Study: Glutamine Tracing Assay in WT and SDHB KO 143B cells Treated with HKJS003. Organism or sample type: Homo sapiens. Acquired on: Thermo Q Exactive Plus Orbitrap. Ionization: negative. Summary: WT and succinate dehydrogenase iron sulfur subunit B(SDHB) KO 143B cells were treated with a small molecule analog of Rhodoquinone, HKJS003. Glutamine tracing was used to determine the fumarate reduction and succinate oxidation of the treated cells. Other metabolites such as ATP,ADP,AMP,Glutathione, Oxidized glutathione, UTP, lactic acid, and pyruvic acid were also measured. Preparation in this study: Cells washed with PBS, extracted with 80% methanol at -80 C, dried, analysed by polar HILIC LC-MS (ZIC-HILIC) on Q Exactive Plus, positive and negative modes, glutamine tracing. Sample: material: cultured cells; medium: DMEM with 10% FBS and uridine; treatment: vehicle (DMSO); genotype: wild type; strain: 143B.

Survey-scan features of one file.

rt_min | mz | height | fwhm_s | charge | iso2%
8.40 | 180.077 | 1.6e5 | 7 | - | -
8.40 | 502.198 | 1.5e5 | 10 | - | -
8.40 | 117.045 | 1.5e5 | 7 | - | -
8.40 | 163.051 | 1.4e5 | 11 | - | -
8.40 | 115.050 | 1.4e5 | 14 | - | -
8.40 | 93.045 | 1.4e5 | 10 | - | -
8.40 | 220.084 | 1.3e5 | 10 | - | -
8.40 | 271.095 | 1.2e5 | 4 | - | -
8.40 | 221.068 | 1.1e5 | 4 | - | -
8.40 | 153.091 | 1.0e5 | 13 | - | -
8.40 | 226.085 | 1.0e5 | 4 | - | -
8.40 | 180.989 | 9.8e4 | 14 | - | -
8.40 | 227.093 | 9.3e4 | 4 | - | -
8.40 | 258.111 | 9.2e4 | 4 | - | -
8.40 | 253.121 | 8.7e4 | 7 | - | -
8.40 | 273.111 | 8.5e4 | 4 | - | -
8.40 | 247.095 | 8.2e4 | 4 | - | -
8.40 | 309.110 | 8.0e4 | 18 | - | -
8.40 | 240.100 | 8.0e4 | 4 | - | -
8.40 | 232.120 | 7.1e4 | 4 | - | -
8.40 | 279.100 | 6.8e4 | 4 | - | -
8.41 | 494.190 | 1.2e5 | 10 | 1 | -
8.43 | 171.042 | 2.5e5 | 11 | - | -
8.43 | 232.059 | 1.5e5 | 11 | - | -
8.43 | 199.097 | 1.0e5 | 11 | - | -
8.43 | 335.053 | 5.8e4 | 9 | - | -
8.43 | 368.136 | 8.2e4 | 9 | - | -
8.43 | 369.132 | 7.9e4 | 7 | - | -
8.43 | 340.070 | 5.9e4 | 7 | - | -
8.45 | 176.059 | 4.2e5 | 7 | - | -
8.45 | 154.086 | 1.4e5 | 10 | - | -
8.45 | 147.069 | 1.2e5 | 9 | - | -
8.45 | 363.119 | 1.1e5 | 7 | - | -
8.45 | 116.079 | 9.2e4 | 9 | - | -
8.45 | 250.145 | 8.4e4 | 4 | - | -
8.45 | 140.071 | 7.5e4 | 6 | - | -
8.47 | 188.065 | 1.5e5 | 7 | - | -
8.47 | 100.984 | 1.1e5 | 18 | - | -
8.47 | 213.149 | 7.8e4 | 7 | - | -
8.47 | 91.039 | 7.6e4 | 9 | - | -
8.47 | 140.034 | 7.6e4 | 6 | - | -
8.47 | 136.039 | 7.1e4 | 7 | - | -
8.47 | 404.105 | 6.2e4 | 7 | - | -
8.47 | 237.050 | 5.8e4 | 7 | - | -
8.48 | 341.109 | 1.5e5 | 10 | 1 | -
8.48 | 292.999 | 1.3e5 | 10 | - | -
8.48 | 293.996 | 9.1e4 | 11 | - | -
8.50 | 431.092 | 2.0e5 | 13 | - | -
8.50 | 287.982 | 1.3e5 | 10 | - | -
8.50 | 132.039 | 1.2e5 | 9 | - | -
8.50 | 90.970 | 1.1e5 | 9 | - | -
8.50 | 74.992 | 1.0e5 | 14 | - | -
8.50 | 175.024 | 9.2e4 | 6 | - | -
8.50 | 182.963 | 9.2e4 | 9 | - | -
8.50 | 143.915 | 8.7e4 | 10 | - | -
8.50 | 87.019 | 6.7e4 | 6 | - | -
8.50 | 453.074 | 6.3e4 | 7 | - | -
8.50 | 321.131 | 6.1e4 | 17 | - | -
8.50 | 291.112 | 5.8e4 | 4 | - | -
8.50 | 223.083 | 5.6e4 | 4 | - | -
8.50 | 437.105 | 7.1e4 | 11 | - | -
8.52 | 265.084 | 1.6e5 | 14 | - | -
8.52 | 117.068 | 1.1e5 | 9 | - | -
8.52 | 165.018 | 1.1e5 | 13 | - | -
8.53 | 262.070 | 1.2e5 | 9 | - | -
8.53 | 344.033 | 6.6e4 | 13 | - | -
8.53 | 295.094 | 5.7e4 | 18 | - | -
8.55 | 243.062 | 1.3e5 | 13 | - | -
8.55 | 266.083 | 1.0e5 | 7 | - | -
8.55 | 136.891 | 6.7e4 | 10 | - | -
8.57 | 213.089 | 3.8e5 | 17 | - | -
8.57 | 89.013 | 1.9e5 | 17 | - | -
8.57 | 142.040 | 1.7e5 | 10 | - | -
8.57 | 115.029 | 1.2e5 | 11 | - | -
8.57 | 215.093 | 1.1e5 | 10 | - | -
8.57 | 329.055 | 9.0e4 | 17 | - | -
8.57 | 325.991 | 6.4e4 | 13 | - | -
8.57 | 623.270 | 1.3e5 | 11 | - | -
8.57 | 624.268 | 9.9e4 | 13 | - | -
8.57 | 646.175 | 8.8e4 | 10 | 1 | -
8.57 | 343.084 | 8.2e4 | 6 | - | -
8.59 | 286.061 | 3.1e5 | 10 | - | -
8.59 | 333.076 | 3.1e5 | 14 | - | -
8.59 | 153.065 | 2.9e5 | 7 | - | -
8.59 | 205.073 | 2.3e5 | 13 | - | -
8.59 | 334.072 | 2.0e5 | 14 | - | -
8.59 | 338.067 | 1.9e5 | 5 | - | -
8.59 | 191.057 | 1.8e5 | 6 | - | -
8.59 | 640.161 | 1.7e5 | 11 | - | -
8.59 | 635.144 | 1.6e5 | 11 | 1 | 29
8.59 | 219.088 | 1.5e5 | 6 | - | -
8.59 | 213.078 | 1.5e5 | 20 | - | -
8.59 | 225.099 | 1.5e5 | 10 | - | -
8.59 | 218.104 | 1.4e5 | 6 | - | -
8.59 | 170.996 | 1.2e5 | 20 | - | -
8.59 | 412.016 | 1.1e5 | 13 | - | -
8.59 | 117.045 | 1.1e5 | 7 | - | -
8.59 | 646.284 | 1.0e5 | 11 | - | -
8.59 | 115.050 | 9.9e4 | 6 | - | -
8.59 | 97.028 | 9.6e4 | 14 | - | -
